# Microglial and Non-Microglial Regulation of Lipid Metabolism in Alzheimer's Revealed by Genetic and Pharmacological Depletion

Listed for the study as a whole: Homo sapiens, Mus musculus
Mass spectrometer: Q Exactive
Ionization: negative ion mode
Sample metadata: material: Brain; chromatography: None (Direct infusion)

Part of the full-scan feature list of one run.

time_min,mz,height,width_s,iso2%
1.40,780.408,4.5e4,12,-
1.40,864.501,4.3e4,7,-
1.40,858.549,4.3e4,3,-
1.40,870.924,3.8e4,3,-
1.40,809.562,3.7e4,3,-
1.41,820.639,3.2e4,4,-
1.42,873.593,3.2e4,3,-
1.42,685.587,2.8e4,6,-
1.43,818.605,2.9e4,5,-
1.44,680.571,4.2e4,21,-
1.44,824.526,3.6e4,4,-
1.44,843.590,3.1e4,3,-
1.45,848.562,4.1e4,6,-
1.47,866.515,4.1e4,7,-
1.47,830.587,3.4e4,6,-
1.50,884.444,3.7e4,9,-
1.50,661.542,3.7e4,5,-
1.52,746.557,4.3e4,8,-
1.53,659.944,4.4e4,10,-
1.53,715.565,4.3e4,9,-
1.53,814.513,4.2e4,5,-
1.53,908.920,4.2e4,9,-
1.53,835.575,4.2e4,9,-
1.53,634.504,3.8e4,10,-
1.53,824.527,3.4e4,3,-
1.53,718.526,4.5e4,5,-
1.53,970.916,4.2e4,3,-
1.53,874.649,4.1e4,9,-
1.53,860.470,3.7e4,6,-
1.53,685.550,3.6e4,10,-
1.54,819.571,4.3e4,7,-
1.54,809.562,3.9e4,8,-
1.59,872.516,4.5e4,22,-
1.59,558.403,3.7e4,4,-
1.59,568.436,3.7e4,7,-
1.59,873.593,3.6e4,5,-
1.60,753.559,4.4e4,7,-
1.60,904.513,4.2e4,18,-
1.60,886.441,4.2e4,6,-
1.60,784.440,4.1e4,6,-
1.61,848.562,4.1e4,4,-
1.62,877.586,3.3e4,6,-
1.63,837.472,3.5e4,7,-
1.64,821.606,4.4e4,44,-
1.66,783.529,4.0e4,6,-
1.67,819.571,4.4e4,7,-
1.67,821.465,3.2e4,6,-
1.67,820.538,3.4e4,5,-
1.68,591.400,4.3e4,12,-
1.68,903.601,4.1e4,6,-
1.68,878.636,3.7e4,5,-
1.68,818.484,3.6e4,9,-
1.68,754.548,3.6e4,7,-
1.68,847.502,3.0e4,7,-
1.68,810.597,2.9e4,3,-
1.69,604.948,3.4e4,7,-
1.69,874.649,3.2e4,5,-
1.70,823.539,4.1e4,14,-
1.70,858.923,3.5e4,8,-
1.70,783.567,2.9e4,7,-
1.71,513.307,4.2e4,4,-
1.73,815.722,3.9e4,4,-
1.73,753.559,3.5e4,3,-
1.74,864.612,4.0e4,6,-
1.74,791.596,3.4e4,4,-
1.74,818.605,3.3e4,6,-
1.74,889.668,3.1e4,7,-
1.75,819.609,4.4e4,12,-
1.75,780.408,4.4e4,8,-
1.75,835.575,3.5e4,4,-
1.75,641.524,3.5e4,8,-
1.75,809.562,3.5e4,13,-
1.76,746.408,4.1e4,5,-
1.76,908.920,3.6e4,6,-
1.76,684.471,2.9e4,4,-
1.77,628.379,4.5e4,28,-
1.81,884.444,3.7e4,9,-
1.81,808.927,3.6e4,3,-
1.81,868.539,3.0e4,4,-
1.81,776.477,4.0e4,8,-
1.81,718.536,4.0e4,5,-
1.82,879.497,4.5e4,9,-
1.82,506.322,4.4e4,3,-
1.82,634.504,3.0e4,5,-
1.83,685.587,4.5e4,6,-
1.84,604.948,3.5e4,4,-
1.85,818.484,3.4e4,6,-
1.86,898.485,4.4e4,8,-
1.87,908.920,4.2e4,6,-
1.87,820.639,3.7e4,8,-
1.87,791.596,3.1e4,4,-
1.88,720.856,4.0e4,5,-
1.88,847.502,3.8e4,8,-
1.88,877.586,4.4e4,6,-
1.88,886.441,3.8e4,7,-
1.88,605.469,3.3e4,5,-
1.88,709.939,2.9e4,5,-
1.89,760.413,4.0e4,7,-
1.89,843.590,3.9e4,13,-
1.89,845.606,3.9e4,4,-
1.89,921.925,3.8e4,7,-
1.89,877.528,3.6e4,9,-
1.89,898.506,3.2e4,4,-
1.89,651.472,2.6e4,4,-
1.90,725.935,4.0e4,4,-
1.90,856.496,3.8e4,4,-
1.90,631.541,3.2e4,2,-
1.91,753.559,3.1e4,7,-
1.95,783.529,4.4e4,13,-
1.95,873.593,4.1e4,8,-
1.96,680.571,4.4e4,17,-
1.96,759.936,4.0e4,4,-
1.96,750.480,3.9e4,3,-
1.96,906.593,3.5e4,6,-
1.96,851.518,3.3e4,3,-
1.97,531.302,4.3e4,14,-
1.97,919.596,3.9e4,4,-
1.97,628.379,3.7e4,7,-
1.97,629.373,3.6e4,3,-
1.97,704.941,3.6e4,7,-
1.97,758.566,3.3e4,5,-
1.98,588.953,4.4e4,6,-
1.98,560.958,4.1e4,8,-
1.98,970.935,4.0e4,8,-
1.98,898.505,3.8e4,3,-
1.98,684.471,3.6e4,3,-
1.99,806.499,3.8e4,6,-
2.00,988.839,4.3e4,7,-
2.00,795.593,4.2e4,4,-
2.00,843.590,3.8e4,5,-
2.00,509.373,3.7e4,4,-
2.01,753.559,3.3e4,5,-
2.01,685.588,4.5e4,9,-
2.01,902.635,3.1e4,4,-
2.03,856.494,3.9e4,4,-
2.03,921.925,3.6e4,5,-
2.04,824.527,4.1e4,4,-
2.04,659.517,3.7e4,8,-
2.06,820.538,4.1e4,3,-
2.06,759.469,3.7e4,14,-
2.08,904.514,4.3e4,4,-
2.08,754.548,4.1e4,8,-
2.08,810.597,4.1e4,2,-
2.08,814.513,3.9e4,19,-
2.08,714.504,3.7e4,4,-
2.08,738.537,4.5e4,5,-
2.08,506.322,4.3e4,16,-
2.08,874.604,4.2e4,6,-
2.08,791.596,3.9e4,13,-
2.08,770.932,3.8e4,5,-
2.08,820.639,3.1e4,4,-
2.09,815.722,4.4e4,5,-
2.09,874.649,4.4e4,10,-
2.09,746.408,4.1e4,9,-
2.11,816.545,3.2e4,5,-
2.12,941.800,3.8e4,7,-
2.13,908.920,4.4e4,5,-
2.13,872.633,4.2e4,8,-
2.14,970.917,4.2e4,3,-
2.15,795.593,4.1e4,4,-
2.15,832.541,3.9e4,15,-
2.15,631.541,3.6e4,10,-
2.16,823.539,4.3e4,6,-
2.17,509.373,4.4e4,9,-
2.18,843.590,4.1e4,4,-
2.18,835.576,3.2e4,4,-
2.20,846.615,4.0e4,4,-
2.21,685.587,3.9e4,5,-
2.21,903.520,3.5e4,4,-
2.22,866.499,3.6e4,12,-
2.22,877.527,3.4e4,3,-
2.22,873.592,4.1e4,9,-
2.22,754.548,3.6e4,3,-
2.23,680.571,4.1e4,7,-
2.23,610.954,4.0e4,22,-
2.24,864.612,4.3e4,18,-
2.24,874.603,4.3e4,8,-
2.27,790.416,3.7e4,10,-
2.27,820.537,3.6e4,5,-
2.28,866.515,3.0e4,9,-
2.29,822.630,3.6e4,4,-
2.29,974.782,3.1e4,6,-
2.31,795.593,4.5e4,5,-
2.31,851.570,4.1e4,4,-
2.31,877.586,3.6e4,5,-
2.32,825.928,4.3e4,12,-
2.32,879.497,4.3e4,17,-
2.32,751.425,4.2e4,7,-
2.32,752.556,4.2e4,6,-
2.32,818.578,4.1e4,5,-
2.32,875.924,3.9e4,8,-
2.32,802.494,3.7e4,14,-
2.32,758.566,3.3e4,6,-
2.32,742.494,3.1e4,6,-
2.33,661.543,3.4e4,4,-
2.34,946.577,4.5e4,10,-
2.34,877.669,4.4e4,6,-
2.34,684.471,4.1e4,11,-
2.34,936.934,3.6e4,9,-
2.34,810.595,2.8e4,4,-
2.35,760.413,4.5e4,3,-
2.35,809.563,4.3e4,6,-
2.35,835.573,3.0e4,5,-
2.36,904.594,3.1e4,4,-
2.38,628.379,4.3e4,7,-
2.38,746.408,4.2e4,12,-
2.38,845.606,3.9e4,3,-
2.38,858.550,3.9e4,7,-
2.38,831.486,3.4e4,4,-
2.38,567.443,3.1e4,5,-
2.39,820.538,4.3e4,4,-
2.41,631.541,3.4e4,5,-
2.41,889.668,3.0e4,3,-
2.42,760.413,4.4e4,5,-
2.42,864.611,4.3e4,4,-
2.42,685.588,4.3e4,10,-
2.42,886.442,4.0e4,14,-
2.42,821.466,3.4e4,6,-
2.42,661.542,4.3e4,4,-
2.42,874.603,4.2e4,5,-
2.42,542.949,4.1e4,5,-
2.42,815.722,3.6e4,4,-
2.42,684.471,2.9e4,3,-
2.43,509.373,4.2e4,13,-
2.44,746.556,4.3e4,4,-
2.44,506.322,3.9e4,12,-
2.44,634.504,3.4e4,14,-
2.44,795.594,3.1e4,5,-
2.45,898.506,4.3e4,10,-
2.46,851.570,3.2e4,5,-
2.47,848.562,3.7e4,11,-
2.49,747.432,4.4e4,8,-
2.51,856.497,4.0e4,9,-
2.51,604.476,3.7e4,15,-
2.51,651.472,3.6e4,7,-
2.51,620.942,3.3e4,5,-
2.52,860.470,4.3e4,7,-
2.53,820.638,4.4e4,6,-
2.53,802.493,3.6e4,5,-
2.54,768.953,4.3e4,10,-
2.54,760.413,4.2e4,3,-
2.54,919.596,3.4e4,7,-
2.54,875.489,3.3e4,3,-
2.55,685.550,3.8e4,10,-
2.55,861.546,3.4e4,4,-
2.55,714.504,3.2e4,4,-
2.56,776.494,4.3e4,10,-
2.56,870.618,3.9e4,6,-
2.56,845.606,4.4e4,3,-
2.57,864.612,4.3e4,5,-
2.58,877.668,4.2e4,6,-
2.59,780.408,4.3e4,20,-
2.60,904.927,3.8e4,4,-
2.61,791.596,3.7e4,26,-
2.61,835.573,2.7e4,5,-
2.62,760.582,3.8e4,6,-
2.63,509.373,4.4e4,14,-
2.63,658.432,4.3e4,5,-
2.63,809.562,4.2e4,14,-
2.63,684.471,4.2e4,13,-
2.63,879.497,4.2e4,5,-
2.63,819.610,3.6e4,3,-
2.63,558.403,3.5e4,6,-
2.64,810.596,4.0e4,16,-
2.65,780.582,4.5e4,6,-
2.65,656.572,4.1e4,7,-
2.65,641.524,4.1e4,5,-
2.65,760.413,3.7e4,3,-
2.65,807.569,3.4e4,4,-
2.66,688.946,3.9e4,7,-
2.67,946.577,4.2e4,5,-
2.68,768.953,4.4e4,4,-
2.68,704.941,4.1e4,9,-
2.68,802.494,4.1e4,5,-
2.69,902.634,4.3e4,6,-
2.69,672.877,4.2e4,3,-
2.70,746.408,4.4e4,12,-
2.70,877.586,3.7e4,3,-
2.70,751.425,4.2e4,19,-
2.70,568.265,4.1e4,4,-
2.72,820.537,4.1e4,8,-
2.72,852.524,3.3e4,4,-
2.72,877.528,3.3e4,4,-
2.72,714.503,2.9e4,5,-
2.73,604.948,4.5e4,7,-
2.73,941.800,3.8e4,6,-
2.73,877.668,3.7e4,5,-
2.74,750.480,4.3e4,5,-
2.76,795.593,3.6e4,6,-
2.76,753.559,3.5e4,11,-
2.78,884.444,3.3e4,7,-
2.79,675.938,4.4e4,6,-
2.79,970.916,4.3e4,9,-
2.79,681.500,4.2e4,6,-
2.79,770.932,3.4e4,12,-
2.79,759.469,3.0e4,7,-
2.80,814.514,3.6e4,8,-
2.81,655.504,4.4e4,5,-
2.81,921.925,3.7e4,5,-
2.82,895.577,3.9e4,4,-
2.82,626.525,3.7e4,9,-
2.83,641.525,3.7e4,13,-
2.83,903.520,3.4e4,4,-
2.84,776.477,4.1e4,6,-
2.85,870.618,4.3e4,12,-
2.85,821.465,4.1e4,10,-
2.85,838.520,3.5e4,3,-
2.85,760.413,3.2e4,6,-
2.86,613.493,4.2e4,3,-
2.86,791.596,4.0e4,20,-
2.86,849.572,3.4e4,4,-
2.87,818.579,3.7e4,12,-
2.88,506.322,4.5e4,18,-
2.88,856.533,4.1e4,7,-
2.88,843.590,3.4e4,5,-
2.88,672.877,3.4e4,3,-
2.88,851.570,3.1e4,4,-
2.90,874.649,4.3e4,13,-
2.90,628.380,4.2e4,18,-
2.90,704.941,3.9e4,15,-
2.90,845.543,3.2e4,3,-
2.90,751.425,4.4e4,12,-
2.92,809.562,3.7e4,14,-
2.93,818.606,3.6e4,8,-
2.94,794.946,4.4e4,15,-
2.94,606.886,4.2e4,3,-
2.94,753.558,3.5e4,3,-
2.95,655.504,4.4e4,5,-
2.95,680.571,4.2e4,5,-
2.95,656.572,4.1e4,12,-
2.95,851.588,4.1e4,5,-
2.95,921.925,3.8e4,6,-
2.95,741.500,3.7e4,7,-
2.96,820.537,3.4e4,8,-
2.97,858.654,4.4e4,12,-
2.97,886.441,3.8e4,5,-
2.97,531.302,3.8e4,7,-
2.98,730.562,4.3e4,9,-
2.98,588.953,3.9e4,7,-
2.98,629.373,3.3e4,4,-
2.98,783.567,3.2e4,6,-
2.99,814.514,4.2e4,7,-
2.99,884.444,3.5e4,5,-
3.01,879.496,4.4e4,5,-
3.02,821.465,4.1e4,10,-
3.02,558.403,3.6e4,6,-
3.04,874.603,4.3e4,8,-
3.05,783.529,4.5e4,15,-
3.05,806.499,4.4e4,19,-
3.05,775.931,4.4e4,5,-
3.05,604.476,4.4e4,15,-
3.05,807.674,4.3e4,10,-
3.05,685.587,4.1e4,10,-
3.06,816.545,4.4e4,4,-
3.06,845.543,4.1e4,13,-
3.06,941.800,4.1e4,4,-
3.06,795.593,4.1e4,4,-
3.07,807.569,4.4e4,5,-
3.07,904.513,4.4e4,28,-
3.07,805.471,3.5e4,6,-
3.08,843.590,3.6e4,4,-
3.09,725.527,4.0e4,7,-
3.09,641.525,3.8e4,8,-
3.09,904.926,3.8e4,6,-
3.09,902.634,3.8e4,10,-
3.09,921.925,3.4e4,5,-
3.10,780.408,3.8e4,5,-
3.10,946.577,3.8e4,7,-
3.11,610.954,4.3e4,15,-
3.11,807.674,3.9e4,2,-
3.11,809.562,3.8e4,7,-
3.11,531.302,3.4e4,7,-
3.11,848.562,3.3e4,3,-
3.12,870.618,3.8e4,3,-
3.12,629.373,3.4e4,4,-
3.13,838.536,4.5e4,9,-
3.13,884.444,4.4e4,8,-
3.13,696.477,3.9e4,6,-
3.13,751.425,3.4e4,13,-
3.14,818.579,4.4e4,14,-
3.15,588.953,4.4e4,9,-
3.15,650.400,3.3e4,4,-
3.15,810.596,3.3e4,3,-
3.15,815.722,2.9e4,3,-
3.16,873.593,3.0e4,4,-
3.17,606.886,4.2e4,6,-
3.17,718.535,3.5e4,6,-
3.17,604.947,3.3e4,4,-
3.17,858.923,3.6e4,8,-
3.18,876.483,4.3e4,2,-
3.18,851.522,4.0e4,6,-
3.19,806.499,4.3e4,5,-
3.19,568.264,3.4e4,2,-
3.20,709.940,4.5e4,8,-
3.20,656.572,3.7e4,11,-
3.20,886.503,3.5e4,5,-
3.21,858.655,3.6e4,4,-
3.21,628.380,3.5e4,4,-
3.21,921.612,3.3e4,6,-
3.22,754.512,3.9e4,7,-
